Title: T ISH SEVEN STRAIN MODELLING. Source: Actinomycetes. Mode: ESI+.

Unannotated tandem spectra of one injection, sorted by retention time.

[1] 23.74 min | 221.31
[
53.99 21
73.57 35
73.57 71
73.57 113
73.58 108
82.99 61
87.39 84
90.01 24
106.25 29
114.75 30
117.14 22
117.14 22
129.12 25
131.04 21
157.13 25
157.41 27
196.44 31
196.54 90
196.57 67
196.58 32
196.62 321
196.67 43
196.70 110
201.91 161
201.99 570
202.08 161
221.31 999
]

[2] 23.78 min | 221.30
[
68.92 24
73.56 177
82.99 43
87.36 38
87.39 77
99.12 27
128.01 25
137.35 30
177.16 26
183.54 33
196.54 102
196.62 339
196.69 97
201.99 555
221.30 999
]

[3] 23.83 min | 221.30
[
51.90 19
54.05 20
65.01 20
73.58 120
82.99 51
84.03 22
85.54 27
87.39 68
117.84 24
140.55 27
166.16 26
183.11 27
196.54 102
196.62 323
196.70 104
201.99 558
221.31 999
]

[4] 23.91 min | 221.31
[
53.91 24
73.57 130
77.62 28
82.99 54
87.38 78
96.96 27
109.06 25
183.55 40
185.88 22
188.24 22
196.53 101
196.61 321
196.69 96
201.99 562
221.32 999
]

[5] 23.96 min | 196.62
[
55.33 529
73.58 396
74.93 81
83.00 172
87.38 225
89.92 77
127.09 75
137.98 89
183.12 91
183.48 111
184.91 80
196.53 296
196.61 999
196.69 344
]

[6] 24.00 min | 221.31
[
73.57 114
76.01 23
82.99 57
87.38 56
87.98 26
104.10 22
131.93 26
163.04 24
183.56 35
196.49 42
196.54 95
196.62 311
196.70 106
202.00 559
212.79 24
221.31 999
]

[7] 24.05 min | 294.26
[
82.99 67
87.38 67
90.06 26
96.00 23
106.98 25
120.98 26
183.55 30
196.54 100
196.62 323
196.70 103
201.99 572
202.43 27
221.30 999
249.79 27
291.15 23
294.26 442
]

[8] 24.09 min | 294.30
[
77.41 24
82.99 72
87.39 74
89.93 27
117.49 28
148.90 25
155.81 27
196.49 44
196.54 105
196.62 319
196.70 89
201.91 167
202.00 550
221.31 999
232.39 26
294.29 390
]

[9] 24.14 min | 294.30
[
73.58 158
82.99 73
87.39 72
89.93 27
93.86 22
107.35 25
117.21 27
122.18 24
132.90 24
183.93 21
185.05 26
196.57 92
196.62 333
196.70 93
201.99 552
202.08 137
221.31 999
265.75 29
294.30 454
]

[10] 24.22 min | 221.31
[
73.57 133
82.99 58
87.39 84
92.60 29
140.06 25
169.96 32
183.35 30
196.54 115
196.62 329
196.70 86
202.00 576
221.31 999
]

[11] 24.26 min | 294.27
[
73.58 142
75.08 24
82.99 38
87.39 74
125.03 25
158.10 22
171.55 30
176.93 23
196.54 104
196.62 305
196.70 95
200.16 28
201.91 154
201.99 539
202.08 161
218.68 30
221.31 999
223.78 23
249.82 26
285.18 24
294.25 53
294.32 450
294.38 77
]

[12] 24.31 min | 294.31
[
73.58 161
77.02 26
82.99 63
87.38 75
136.02 24
140.85 21
173.75 32
183.50 32
195.03 22
196.53 93
196.62 328
196.69 90
201.14 24
201.91 160
202.00 572
202.16 28
221.32 999
294.31 480
]

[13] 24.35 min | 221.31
[
52.07 19
69.01 23
73.55 25
73.56 26
73.57 137
73.58 38
82.99 66
87.36 28
87.39 73
87.41 37
96.86 20
101.60 26
179.15 22
181.18 29
183.57 41
194.83 25
196.54 107
196.57 72
196.62 334
196.67 48
196.70 97
196.78 25
201.91 154
202.00 572
202.08 133
202.35 31
221.26 45
221.31 999
]

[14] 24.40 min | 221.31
[
70.89 21
73.57 28
73.58 169
82.99 61
84.38 27
87.37 26
87.39 67
105.16 27
118.93 23
133.82 26
140.00 22
140.18 26
158.47 24
183.14 28
183.50 29
196.52 37
196.54 104
196.57 73
196.62 320
196.66 31
196.70 122
201.92 163
202.00 558
202.08 155
202.17 39
219.20 25
221.31 999
221.33 46
]

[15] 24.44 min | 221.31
[
73.57 140
77.45 28
82.99 45
83.71 25
87.39 68
87.39 30
121.78 27
129.23 26
183.57 36
196.49 37
196.54 117
196.57 71
196.62 332
196.64 33
196.67 55
196.70 118
201.92 149
202.00 562
202.08 148
221.31 999
]

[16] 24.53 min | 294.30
[
73.58 165
82.99 57
87.39 62
121.28 27
183.58 38
196.49 36
196.54 109
196.62 322
196.70 86
202.00 562
214.93 24
221.30 999
224.89 25
249.82 27
294.30 473
]

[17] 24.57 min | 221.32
[
62.09 21
73.58 111
83.00 51
87.39 63
109.02 25
129.23 35
131.05 35
174.04 28
183.58 32
196.54 97
196.62 315
196.70 107
201.92 155
202.00 561
221.31 999
]

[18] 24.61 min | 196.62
[
55.33 537
73.57 381
73.58 257
77.05 83
82.99 147
84.95 76
87.37 112
87.39 165
87.41 107
97.45 83
106.96 82
129.24 94
133.06 67
168.97 70
169.01 69
183.51 94
183.58 117
196.54 306
196.57 320
196.62 999
196.67 231
196.70 301
196.71 98
]

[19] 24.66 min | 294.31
[
77.76 21
82.99 56
87.36 32
87.39 74
87.41 41
105.61 22
115.94 25
118.60 22
133.15 22
135.06 24
136.24 25
182.79 26
196.54 107
196.57 63
196.62 332
196.67 40
196.70 96
201.92 162
202.00 561
202.08 152
221.30 999
221.34 32
230.85 27
294.24 22
294.30 446
]

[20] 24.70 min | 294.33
[
73.58 112
76.11 22
82.99 63
87.39 74
111.05 28
183.50 31
196.49 29
196.54 92
196.62 309
196.70 114
202.00 570
205.17 23
213.89 27
221.31 999
294.32 416
]

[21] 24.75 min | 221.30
[
61.89 23
73.58 164
79.55 24
82.99 55
87.39 63
89.79 24
104.87 23
147.67 26
183.29 24
196.29 25
196.42 26
196.47 24
196.49 36
196.54 101
196.57 64
196.62 307
196.67 69
196.70 93
201.92 134
202.00 554
202.08 143
221.30 999
]

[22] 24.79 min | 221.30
[
56.04 24
58.93 20
63.07 22
73.58 175
82.99 59
84.43 29
86.09 26
87.39 69
87.41 37
90.12 23
102.95 22
110.92 22
116.15 26
137.19 27
140.00 26
148.88 22
150.43 29
183.50 28
187.79 24
188.08 23
196.49 34
196.52 28
196.54 109
196.57 87
196.62 320
196.67 67
196.70 102
196.72 42
196.82 23
198.22 24
201.83 30
201.92 151
202.00 574
202.08 152
202.16 26
221.29 999
]

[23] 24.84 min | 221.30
[
73.56 159
82.99 68
87.39 77
89.93 29
120.94 25
165.17 27
169.98 21
183.57 39
196.54 116
196.62 320
196.70 88
202.00 561
221.30 999
]

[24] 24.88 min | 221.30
[
50.77 28
73.57 64
73.58 110
73.59 62
82.65 26
82.99 57
87.36 33
87.39 76
87.41 37
89.57 27
132.16 21
153.10 28
170.99 25
180.13 26
180.84 27
196.54 95
196.57 89
196.62 330
196.67 57
196.70 102
201.91 162
202.00 566
202.08 166
221.31 999
221.34 39
]

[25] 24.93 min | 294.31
[
75.07 28
76.45 26
83.00 55
87.39 81
159.89 24
183.51 32
184.61 27
196.54 89
196.62 353
196.70 95
201.65 28
202.00 576
221.31 999
249.83 26
294.29 472
]

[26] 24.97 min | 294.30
[
73.58 143
77.58 25
82.99 55
87.36 41
87.39 67
87.41 34
103.18 23
125.05 23
135.22 24
183.59 37
196.54 96
196.57 54
196.59 35
196.62 330
196.67 51
196.70 120
201.91 160
202.00 570
202.08 159
202.17 28
219.87 21
219.88 21
221.28 49
221.31 999
221.34 46
249.83 29
270.70 23
274.05 21
276.97 25
294.31 474
294.34 128
]

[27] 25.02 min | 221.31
[
58.05 25
59.79 26
73.57 76
73.58 138
81.16 29
82.99 69
87.38 69
87.41 39
111.05 25
136.07 24
164.02 23
183.51 34
196.49 27
196.54 106
196.57 70
196.62 319
196.65 34
196.67 66
196.70 105
201.92 167
202.00 560
202.08 153
202.80 21
203.42 30
221.28 35
221.31 999
]

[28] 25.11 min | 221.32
[
68.88 25
73.58 156
82.99 72
87.39 67
100.11 28
183.59 38
196.54 100
196.62 310
196.70 92
202.00 566
221.32 999
]

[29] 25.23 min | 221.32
[
53.01 24
72.95 25
73.56 57
73.56 148
83.00 57
87.36 43
87.39 64
87.41 36
94.06 24
105.92 25
112.13 24
146.10 25
159.90 23
183.50 32
183.57 47
185.83 25
196.52 43
196.54 92
196.57 90
196.59 35
196.62 328
196.67 42
196.70 106
196.78 26
197.92 22
201.91 158
202.00 558
202.08 164
221.32 999
221.37 38
]

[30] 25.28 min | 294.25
[
73.57 117
74.27 27
83.00 52
85.16 24
87.39 77
105.87 26
162.23 26
183.65 26
196.54 91
196.62 319
196.70 108
201.99 558
221.31 999
256.04 26
288.53 25
290.29 27
294.29 425
]

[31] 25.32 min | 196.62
[
55.33 503
55.57 87
59.99 66
73.57 514
75.65 75
79.92 90
82.99 225
87.38 206
89.93 93
92.67 95
139.94 71
143.33 74
183.35 111
183.57 88
196.54 300
196.57 218
196.62 999
196.64 95
196.67 143
196.70 353
196.72 75
196.94 78
]

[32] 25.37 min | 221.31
[
73.57 166
78.08 23
82.99 53
87.39 66
87.98 34
89.96 24
115.07 26
183.57 34
193.07 23
196.62 326
196.70 117
202.00 574
221.32 999
]

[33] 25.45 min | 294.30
[
73.57 113
75.13 29
77.94 24
79.90 23
82.99 58
87.36 38
87.37 26
87.39 66
87.41 33
89.95 23
99.09 24
139.95 24
182.92 29
183.57 29
196.49 35
196.54 105
196.57 86
196.62 311
196.67 57
196.70 101
196.72 40
201.91 150
202.00 563
202.08 159
221.32 999
231.89 22
294.20 37
294.30 400
294.39 48
]

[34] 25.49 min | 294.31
[
73.57 160
82.99 57
87.39 61
109.25 27
123.96 27
165.17 25
183.56 38
189.84 22
196.54 112
196.62 307
196.70 93
202.00 563
220.58 28
221.30 999
270.20 24
294.29 480
]

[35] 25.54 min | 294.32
[
73.04 26
73.57 55
73.58 133
79.74 27
82.99 54
87.39 63
87.41 41
159.89 22
163.12 24
183.49 36
183.56 31
196.49 31
196.54 109
196.57 90
196.62 304
196.67 51
196.68 33
196.70 97
201.91 146
201.99 575
202.08 154
206.80 23
216.92 22
221.31 999
255.52 28
294.10 22
294.28 114
294.31 442
]

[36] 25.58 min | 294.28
[
73.58 155
82.00 26
82.99 52
87.39 72
87.41 45
112.87 28
183.56 32
186.57 30
196.54 104
196.62 335
196.70 110
202.00 560
202.08 153
221.32 999
224.88 22
248.77 23
249.80 26
294.31 483
]

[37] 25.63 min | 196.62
[
51.81 95
53.23 94
55.33 457
56.00 71
73.58 149
73.58 393
82.99 175
84.79 83
87.36 106
87.39 199
87.41 116
94.99 63
122.91 79
145.05 70
151.82 76
183.50 94
196.54 338
196.57 189
196.62 999
196.67 135
196.70 290
196.72 137
]

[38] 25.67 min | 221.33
[
73.58 114
74.00 24
82.99 63
87.39 61
89.98 28
132.57 30
140.02 28
140.51 32
147.67 31
182.84 34
196.54 115
196.62 311
196.70 96
201.91 155
202.00 569
202.08 158
221.32 999
]

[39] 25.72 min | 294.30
[
70.05 21
73.58 49
73.58 82
73.58 113
82.99 72
87.39 57
89.98 28
102.46 26
115.85 24
131.90 20
132.61 27
183.49 34
196.49 32
196.54 91
196.57 78
196.62 333
196.65 35
196.67 50
196.70 99
196.72 40
201.91 142
202.00 554
202.08 148
202.16 29
221.32 999
251.74 23
273.95 25
294.33 401
]

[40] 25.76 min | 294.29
[
73.56 25
82.99 42
87.39 85
110.12 25
178.45 26
183.56 37
189.98 25
196.54 112
196.62 321
196.70 101
201.99 570
221.31 999
238.36 28
294.30 464
]
